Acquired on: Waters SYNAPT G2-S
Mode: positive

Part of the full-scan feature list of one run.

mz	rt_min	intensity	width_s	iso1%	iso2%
322.889	13.76	7.9e2	44	-	-
396.790	13.76	6.4e2	28	-	-
136.463	13.76	6.4e2	20	-	-
188.938	13.76	6.4e2	32	-	-
185.893	13.76	6.0e2	31	-	-
173.869	13.76	5.3e2	20	-	-
280.866	13.76	5.0e2	28	-	-
187.405	13.76	4.3e2	15	-	-
375.852	13.76	3.9e2	44	-	-
155.962	13.76	3.7e2	20	-	-
363.788	13.76	3.4e2	28	-	-
176.935	13.76	2.9e2	52	-	-
311.834	13.76	2.8e2	43	-	-
348.889	13.76	2.5e2	43	-	-
128.950	13.76	1.9e2	20	-	-
131.951	13.81	2.6e3	39	-	-
191.940	13.81	2.5e3	47	-	-
172.977	13.81	2.2e3	36	-	-
275.888	13.81	1.7e3	52	-	-
201.888	13.81	1.6e3	39	15	-
101.940	13.81	1.6e3	36	-	-
303.883	13.81	1.6e3	23	-	-
276.884	13.81	1.3e3	39	-	-
135.992	13.81	1.2e3	36	-	-
218.867	13.81	1.1e3	36	-	-
234.862	13.81	1.1e3	35	-	-
411.756	13.81	1.0e3	39	-	-
172.862	13.81	8.4e2	36	-	-
258.888	13.81	8.2e2	24	-	-
149.955	13.81	7.6e2	33	-	-
100.932	13.81	6.5e2	47	-	-
453.784	13.81	6.5e2	28	-	-
222.959	13.81	6.5e2	47	-	-
196.410	13.81	5.3e2	24	-	-
325.869	13.81	4.4e2	36	-	-
171.419	13.81	3.9e2	23	-	-
127.458	13.81	3.5e2	15	-	-
124.976	13.81	3.5e2	39	-	-
149.927	13.81	3.3e2	51	-	-
226.393	13.81	3.2e2	32	-	-
260.886	13.81	2.9e2	60	-	-
168.917	13.81	2.9e2	28	-	-
128.971	13.81	2.8e2	51	-	-
386.833	13.81	2.7e2	39	-	-
137.946	13.81	2.4e2	32	-	-
135.946	13.81	2.3e2	23	-	-
295.835	13.81	2.2e2	51	-	-
183.920	13.81	2.2e2	20	-	-
170.982	13.81	2.0e2	20	-	-
170.868	13.81	1.9e2	31	-	-
196.913	13.89	1.5e3	47	-	-
246.862	13.89	9.3e2	33	-	-
186.957	13.89	6.6e2	28	-	-
219.930	13.89	6.6e2	35	-	-
173.982	13.89	5.9e2	20	-	-
130.978	13.89	4.1e2	39	-	-
232.866	13.89	3.7e2	20	-	-
238.934	13.89	3.2e2	32	-	-
174.877	13.89	3.1e2	52	-	-
445.799	13.89	2.3e2	16	-	-
173.961	13.89	1.8e2	55	-	-
307.860	13.95	1.7e3	43	21	-
145.930	13.95	1.2e3	43	-	-
193.917	13.95	1.2e3	52	-	-
197.911	13.95	7.9e2	36	-	-
149.907	13.95	7.2e2	52	-	-
219.926	13.95	4.4e2	36	-	-
425.784	13.95	4.2e2	28	43	-
180.918	13.95	4.0e2	31	-	-
246.895	13.95	3.7e2	28	-	-
156.966	13.95	3.7e2	28	-	-
259.858	13.95	3.5e2	12	-	-
210.409	13.95	3.0e2	24	-	-
169.907	13.95	2.9e2	39	-	-
207.943	13.95	2.5e2	44	-	-
177.901	14.03	5.5e2	44	-	-
210.937	14.03	3.9e2	39	-	-
142.930	14.03	3.7e2	28	-	-
127.972	14.03	3.6e2	16	-	-
270.914	14.03	2.8e2	28	-	-
216.931	14.03	2.8e2	39	-	-
182.933	14.03	2.2e2	44	-	-
263.905	14.03	2.1e2	40	-	-
161.097	14.03	1.2e2	28	-	-
270.907	14.08	7.2e2	44	-	-
188.936	14.08	4.5e2	28	-	-
153.919	14.08	4.0e2	51	-	-
217.895	14.08	3.6e2	44	-	-
280.097	14.08	3.6e2	36	-	-
210.941	14.08	3.3e2	70	-	-
233.877	14.08	2.9e2	51	-	-
312.839	14.08	2.9e2	23	-	-
194.938	14.16	3.0e2	40	-	-
310.935	14.16	3.0e2	28	-	-
143.970	14.16	2.8e2	28	-	-
193.934	14.16	2.7e2	42	-	-
228.886	14.16	2.5e2	44	-	-
246.904	14.16	1.7e2	28	-	-
133.912	14.22	5.8e2	71	-	-
367.833	14.22	3.8e2	16	-	-
